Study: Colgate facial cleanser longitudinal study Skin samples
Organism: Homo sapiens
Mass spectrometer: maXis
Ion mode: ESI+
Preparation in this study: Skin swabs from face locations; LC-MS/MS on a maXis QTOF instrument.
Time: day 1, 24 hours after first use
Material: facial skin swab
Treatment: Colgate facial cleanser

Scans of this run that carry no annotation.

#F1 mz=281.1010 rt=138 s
dominant, 70-100%: m/z 185.078; 279.119
major, 30-70%: m/z 95.050; 111.084; 120.083; 187.097; 221.089; 260.070; 264.089
minor, 10-30%: m/z 159.001; 163.148; 186.020; 237.165; 247.136; 263.110; 263.289; 279.193
trace, 0-10%: m/z 95.130; 192.076

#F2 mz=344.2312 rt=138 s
dominant, 70-100%: m/z 327.202
minor, 10-30%: m/z 105.034; 163.070; 214.114; 328.207; 344.233
trace, 0-10%: m/z 123.040; 154.065; 168.095; 169.091; 170.067; 177.119; 181.047; 185.078; 187.108; 193.128; 195.030; 197.090; 201.122; 211.084; 212.086; 215.120; 221.136; 225.139; 229.115; 239.153; 241.115; 265.151; 291.103; 300.103; 301.147; 307.190; 319.170; 321.187; 326.182; 342.263

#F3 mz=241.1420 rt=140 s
dominant, 70-100%: m/z 241.142
major, 30-70%: m/z 197.134
minor, 10-30%: m/z 113.061; 135.114; 165.163; 171.142; 189.092; 205.196
trace, 0-10%: m/z 172.131; 223.059; 224.128; 225.097

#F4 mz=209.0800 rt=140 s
dominant, 70-100%: m/z 209.078
major, 30-70%: m/z 149.056
minor, 10-30%: m/z 191.041; 193.149

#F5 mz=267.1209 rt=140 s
dominant, 70-100%: m/z 267.119
minor, 10-30%: m/z 153.134; 191.104; 192.067; 193.193; 205.083; 205.126; 221.158; 249.110; 249.140; 251.234; 265.220
trace, 0-10%: m/z 99.042

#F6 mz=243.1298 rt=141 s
dominant, 70-100%: m/z 197.127; 243.129
major, 30-70%: m/z 132.100
minor, 10-30%: m/z 83.059; 86.093; 96.069; 143.098; 153.084; 199.083; 205.177; 207.096; 207.125; 209.149; 211.130; 217.075; 219.027; 225.125; 231.182; 241.151
trace, 0-10%: m/z 185.151

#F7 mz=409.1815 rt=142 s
dominant, 70-100%: m/z 409.176
minor, 10-30%: m/z 237.161; 261.157; 407.195
trace, 0-10%: m/z 169.054; 178.049; 209.100; 225.106; 243.134; 249.030; 268.028; 278.142; 281.172; 291.106; 305.947; 311.187; 337.142; 352.981; 388.172; 407.237; 407.257

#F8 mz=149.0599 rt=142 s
dominant, 70-100%: m/z 149.056
minor, 10-30%: m/z 117.091

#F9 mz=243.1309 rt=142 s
dominant, 70-100%: m/z 243.131
minor, 10-30%: m/z 132.104; 197.129
trace, 0-10%: m/z 84.914; 88.073; 99.047; 110.974; 123.082; 125.092; 143.107; 164.112; 180.128; 190.131; 207.137; 209.148; 224.090; 225.111; 225.131; 226.114; 227.161

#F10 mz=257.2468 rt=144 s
dominant, 70-100%: m/z 223.133
major, 30-70%: m/z 123.117; 136.116; 137.059; 153.096; 165.096; 183.095; 239.125
minor, 10-30%: m/z 101.061; 121.107; 129.090; 139.038; 181.120; 184.137; 191.026; 196.139; 221.149; 223.095; 238.231; 241.140; 247.226
trace, 0-10%: m/z 137.093

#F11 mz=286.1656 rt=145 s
dominant, 70-100%: m/z 172.058
major, 30-70%: m/z 286.164
minor, 10-30%: m/z 111.043; 128.039; 143.065; 193.087; 196.071; 210.184; 211.096; 213.126; 222.144; 227.085; 240.159; 251.120; 251.200; 261.070; 262.255; 267.153; 268.124; 269.137; 271.133; 284.154
trace, 0-10%: m/z 187.103; 195.098; 238.159; 243.223; 249.138; 253.206; 270.280

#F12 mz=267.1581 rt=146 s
dominant, 70-100%: m/z 267.156
minor, 10-30%: m/z 112.046; 125.057; 129.088; 148.064; 175.111; 181.079; 207.134; 221.118; 237.229; 249.107; 249.152; 250.118
trace, 0-10%: m/z 194.087; 207.095; 209.059; 209.107; 217.091; 225.039; 230.121

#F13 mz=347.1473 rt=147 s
dominant, 70-100%: m/z 211.076; 293.118
major, 30-70%: m/z 225.120; 252.105; 265.121; 269.113; 275.104; 311.131
minor, 10-30%: m/z 120.082; 161.055; 167.068; 168.061; 175.077; 184.111; 189.129; 193.067; 194.072; 206.074; 207.059; 212.070; 213.078; 223.076; 224.072; 231.076; 233.101; 237.068; 253.087; 258.091; 265.091; 266.126; 274.092; 281.074; 311.194; 317.143; 345.157; 347.150

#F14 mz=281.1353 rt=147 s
dominant, 70-100%: m/z 281.136
minor, 10-30%: m/z 127.124; 159.116; 263.129; 279.123
trace, 0-10%: m/z 105.070; 120.080; 147.111; 158.102; 179.171; 185.149; 196.098; 217.086; 221.116; 227.204; 241.064; 245.219; 261.217; 262.139; 265.133; 279.191

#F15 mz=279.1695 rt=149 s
dominant, 70-100%: m/z 279.167
major, 30-70%: m/z 120.080; 243.157
minor, 10-30%: m/z 86.099; 109.103; 116.885; 123.113; 162.002; 169.089; 177.010; 199.110; 205.097; 205.997; 219.215; 225.143; 233.166; 243.110; 244.137; 245.163; 250.072; 261.140; 262.147; 262.242
trace, 0-10%: m/z 195.920

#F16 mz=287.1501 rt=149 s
dominant, 70-100%: m/z 172.060
major, 30-70%: m/z 165.094; 209.123; 223.089; 231.136; 285.150; 287.150
minor, 10-30%: m/z 115.076; 163.069; 180.077; 213.111; 214.112; 227.096; 236.076; 245.064; 269.101; 276.242; 285.272
trace, 0-10%: m/z 257.273

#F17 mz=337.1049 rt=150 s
dominant, 70-100%: m/z 337.102
minor, 10-30%: m/z 109.102; 118.940; 143.122; 156.085; 166.091; 209.223; 219.080; 221.151; 227.097; 237.032; 239.168; 245.037
trace, 0-10%: m/z 171.078; 181.050; 183.093; 193.049; 217.104; 234.998; 242.149; 267.036; 279.123; 290.077; 313.198; 321.165; 321.205

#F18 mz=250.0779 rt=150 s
dominant, 70-100%: m/z 219.022; 227.052
major, 30-70%: m/z 98.974; 107.054; 161.013; 173.017; 182.064; 190.118; 191.068; 205.067; 218.088; 224.068
minor, 10-30%: m/z 149.059; 183.114

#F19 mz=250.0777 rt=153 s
dominant, 70-100%: m/z 193.064; 250.077
major, 30-70%: m/z 107.046; 170.993; 184.971; 187.151; 217.041; 219.013; 225.029; 225.875; 231.023; 233.033
minor, 10-30%: m/z 99.044; 157.068; 171.099; 233.083
trace, 0-10%: m/z 171.210

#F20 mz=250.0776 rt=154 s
dominant, 70-100%: m/z 107.050; 175.092; 185.043; 189.058; 219.021; 239.063
major, 30-70%: m/z 182.997; 189.009; 192.889; 213.096; 213.114; 221.049; 223.080
minor, 10-30%: m/z 121.951

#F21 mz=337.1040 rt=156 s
dominant, 70-100%: m/z 337.102
trace, 0-10%: m/z 113.094; 174.103; 181.042; 197.118; 205.094; 233.058; 246.109; 271.056; 282.177; 293.169; 297.090; 319.166; 335.113; 335.217

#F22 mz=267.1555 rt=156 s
dominant, 70-100%: m/z 267.155
major, 30-70%: m/z 249.112
minor, 10-30%: m/z 250.113
trace, 0-10%: m/z 131.085; 159.080; 173.056; 187.073; 204.076; 219.096; 221.120; 231.142; 237.110

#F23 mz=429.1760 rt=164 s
dominant, 70-100%: m/z 179.058; 251.132
minor, 10-30%: m/z 158.076; 167.088; 170.052; 173.097; 176.031; 183.108; 190.098; 193.121; 202.080; 204.083; 205.074; 208.108; 219.104; 223.016; 227.092; 233.113; 245.113; 253.140; 263.167; 267.154; 268.158; 269.141; 279.130; 301.187; 326.169; 339.091; 343.108; 350.152; 385.218; 394.226; 405.151; 409.185; 427.107; 427.185

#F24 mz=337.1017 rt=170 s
dominant, 70-100%: m/z 337.104
minor, 10-30%: m/z 123.081; 143.118; 178.063; 187.081; 249.117; 250.117; 257.125; 318.173
trace, 0-10%: m/z 110.972; 111.076; 120.080; 128.105; 157.080; 180.983; 181.123; 194.048; 197.085; 225.114; 229.036; 231.068; 233.072; 243.095; 247.135; 260.157; 265.044; 274.132; 291.085; 303.192; 304.149; 317.161; 319.135; 319.170; 320.171; 330.138; 335.145

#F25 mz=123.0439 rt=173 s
dominant, 70-100%: m/z 123.043
minor, 10-30%: m/z 105.032

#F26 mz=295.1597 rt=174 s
dominant, 70-100%: m/z 111.043; 139.046; 175.114; 199.156; 207.132; 233.161; 239.149; 249.091; 250.152; 253.085; 255.089
major, 30-70%: m/z 131.045; 166.077; 178.116; 179.071; 186.106; 241.116; 253.120; 255.221; 265.103
minor, 10-30%: m/z 133.063; 211.083; 216.073

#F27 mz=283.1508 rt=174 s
dominant, 70-100%: m/z 283.148
minor, 10-30%: m/z 95.049; 97.098; 123.039; 143.142; 165.092; 200.200; 207.103; 223.105; 223.132; 227.139; 235.059; 237.220; 243.229; 244.228; 257.241; 263.248; 265.075; 265.253; 281.148
trace, 0-10%: m/z 81.014; 85.100; 166.100; 167.068; 167.098; 181.123; 183.099; 242.978

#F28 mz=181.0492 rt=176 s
dominant, 70-100%: m/z 181.053
trace, 0-10%: m/z 95.965; 139.037; 153.051; 163.138; 164.109; 167.108

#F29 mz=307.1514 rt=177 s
dominant, 70-100%: m/z 307.148
major, 30-70%: m/z 99.044; 289.169
minor, 10-30%: m/z 97.029; 160.080; 175.127; 177.105; 179.108; 183.101; 195.073; 197.113; 204.081; 205.024; 223.046; 247.096; 271.159; 291.129; 291.195; 305.138
trace, 0-10%: m/z 150.131; 151.120; 161.130; 167.070; 175.101; 233.000; 242.005; 253.140; 275.919; 283.150; 290.168

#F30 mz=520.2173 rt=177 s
dominant, 70-100%: m/z 293.142; 445.183
major, 30-70%: m/z 181.052; 267.161; 383.230; 446.184; 517.229; 518.225
minor, 10-30%: m/z 145.084; 153.056; 163.068; 177.133; 199.061; 203.056; 225.113; 229.009; 247.116; 247.135; 249.115; 279.186; 285.134; 302.100; 303.087; 309.148; 320.148; 347.159; 349.167; 353.154; 368.120; 371.156; 387.191; 418.158; 431.943; 433.936; 458.233; 504.238

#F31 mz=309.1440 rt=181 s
dominant, 70-100%: m/z 309.148
major, 30-70%: m/z 307.149
minor, 10-30%: m/z 291.136
trace, 0-10%: m/z 86.096; 99.046; 101.057; 121.061; 135.076; 149.100; 155.065; 158.061; 162.098; 163.118; 175.103; 199.204; 208.134; 211.137; 213.117; 224.019; 233.145; 237.083; 245.994; 249.096; 249.149; 261.035; 265.148; 267.129; 269.032; 271.160; 285.001; 287.154; 289.156; 291.108; 291.183; 292.145; 293.066

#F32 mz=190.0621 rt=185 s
dominant, 70-100%: m/z 97.101; 125.098; 171.101
major, 30-70%: m/z 190.064
minor, 10-30%: m/z 126.104; 131.054; 133.104; 153.092; 175.040
trace, 0-10%: m/z 98.093; 135.077; 143.100; 161.180; 167.975

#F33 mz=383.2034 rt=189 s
dominant, 70-100%: m/z 383.200
major, 30-70%: m/z 89.058; 239.137; 265.104; 381.194
minor, 10-30%: m/z 99.046; 169.094; 169.111; 181.080; 183.094; 185.116; 189.052; 199.094; 213.116; 221.145; 232.139; 245.129; 249.195; 258.142; 267.123; 270.118; 283.173; 285.119; 302.069; 303.170; 307.143; 309.168; 325.154; 327.209; 335.202; 349.202; 364.242; 365.204; 367.205; 377.058; 381.109

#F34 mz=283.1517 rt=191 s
dominant, 70-100%: m/z 283.148
major, 30-70%: m/z 265.251
minor, 10-30%: m/z 101.074; 159.113; 162.048; 178.163; 183.103; 191.178; 225.103; 245.112; 247.241; 257.256; 263.079; 265.143; 281.179
trace, 0-10%: m/z 93.067; 95.082; 109.097; 129.091; 133.065; 153.126; 165.084; 171.121; 177.126; 181.041; 185.054; 185.104; 185.118; 185.142; 202.128; 223.138; 237.127; 255.047; 259.128; 281.152; 281.235

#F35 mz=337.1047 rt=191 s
dominant, 70-100%: m/z 337.106
minor, 10-30%: m/z 95.083; 112.075; 151.110; 182.055; 200.135; 203.138; 213.121; 288.123; 292.167; 327.126; 335.143; 335.186
trace, 0-10%: m/z 161.123; 171.081; 180.069; 181.045; 185.079; 243.171; 249.152; 257.105; 263.088; 274.104; 282.117; 283.166; 291.127; 301.159; 316.143; 319.115; 329.210; 331.203; 331.230; 334.177; 335.112

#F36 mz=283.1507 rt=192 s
dominant, 70-100%: m/z 283.150
minor, 10-30%: m/z 111.081
trace, 0-10%: m/z 83.089; 109.099; 129.127; 165.123; 182.070; 183.139; 191.113; 192.091; 204.153; 205.133; 218.078; 223.088; 223.129; 227.061; 237.231; 247.240; 253.087; 258.071; 263.170; 265.144; 265.172; 267.144

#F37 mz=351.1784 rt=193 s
dominant, 70-100%: m/z 351.176
minor, 10-30%: m/z 97.104; 173.099; 212.076; 216.973; 291.171; 293.171; 294.171; 319.185; 349.182
trace, 0-10%: m/z 139.076; 173.050; 176.039; 207.117; 208.098; 233.115; 246.161; 251.121; 277.116; 288.089; 307.130; 308.194; 317.183; 327.159; 333.172; 334.209; 335.102; 335.161; 335.255; 349.273

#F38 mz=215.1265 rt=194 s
dominant, 70-100%: m/z 215.130
minor, 10-30%: m/z 97.099; 125.094; 199.162
trace, 0-10%: m/z 95.047; 109.063

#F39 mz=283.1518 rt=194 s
dominant, 70-100%: m/z 283.149
minor, 10-30%: m/z 123.081; 133.095; 149.131; 203.147; 243.233; 253.083; 265.146; 265.180; 281.179
trace, 0-10%: m/z 99.080; 107.044; 125.095; 131.087; 153.126; 154.141; 167.033; 181.169; 181.918; 184.137; 199.137; 203.054; 227.904; 247.238; 249.147; 261.253; 266.141; 267.153; 281.142

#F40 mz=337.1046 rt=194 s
dominant, 70-100%: m/z 335.182; 337.104
minor, 10-30%: m/z 129.056; 183.149; 243.117; 268.039; 297.191; 317.213; 319.149; 321.159
trace, 0-10%: m/z 164.078; 164.108; 171.105; 205.137; 237.151; 251.134; 277.181; 277.231; 284.166; 297.768; 301.197; 303.163; 319.234; 321.213
